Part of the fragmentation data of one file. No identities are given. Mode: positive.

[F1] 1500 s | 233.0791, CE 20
96.9217 499
145.0178 362
153.0291 563
163.0281 782
175.1316 579
193.8688 347
207.0542 524
209.9792 665
215.0892 365
233.0791 9999

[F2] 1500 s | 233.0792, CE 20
84.9598 1476
145.0172 1649
163.0283 5590
189.0440 2981
194.9114 1986
207.0548 3374
209.9788 1490
212.9218 1306
215.0893 1450
233.0801 9999

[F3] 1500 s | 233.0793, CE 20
84.9598 878
145.0176 929
163.0282 2732
175.1314 930
189.0439 1758
194.9113 1431
203.0116 1016
207.0543 1521
209.9790 1249
233.0797 9999

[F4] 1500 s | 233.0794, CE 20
89.9477 302
96.9219 416
175.1311 471
190.8209 254
204.0548 395
207.0542 612
209.9783 262
215.0890 569
230.0707 258
233.0788 9999

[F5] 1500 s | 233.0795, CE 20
50.8995 502
64.0186 616
93.8726 344
96.9219 994
97.9058 488
138.8828 523
175.1312 885
207.0549 603
215.0891 1105
233.0790 9999

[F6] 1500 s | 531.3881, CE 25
128.9151 152
142.8814 155
173.0784 339
185.7775 177
226.9525 202
228.9981 630
301.9843 158
446.8653 164
476.1003 155
531.3876 9999

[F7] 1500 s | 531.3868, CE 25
106.9491 146
158.9641 161
173.0784 220
184.8885 163
226.9513 227
228.9978 354
252.8763 170
310.0118 152
310.8354 198
531.3868 9999

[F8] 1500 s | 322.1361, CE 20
55.9233 255
78.0554 235
142.0150 260
151.0970 327
176.1953 238
178.2254 336
258.8445 392
276.8561 728
299.0623 446
322.1351 9999

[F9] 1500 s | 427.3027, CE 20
69.9011 290
83.0552 303
103.9730 306
111.0711 170
151.1061 335
178.2287 698
267.7956 303
345.7500 278
371.9469 318
427.3033 9999

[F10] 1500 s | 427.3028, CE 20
68.0021 87
92.1088 87
146.8167 83
192.9777 151
201.7831 136
269.0945 153
319.9065 167
427.3032 9999

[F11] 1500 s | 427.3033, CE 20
73.0060 190
182.2358 196
213.7794 176
274.2584 200
301.7904 180
328.2694 179
340.1539 235
365.8035 216
382.0596 186
427.3036 9999

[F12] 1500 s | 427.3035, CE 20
81.9452 235
164.9966 216
179.1674 189
192.1073 172
231.9194 210
286.1103 224
345.3394 209
360.2637 204
417.4175 154
427.3034 9999

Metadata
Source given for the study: Homo sapiens
Dataset: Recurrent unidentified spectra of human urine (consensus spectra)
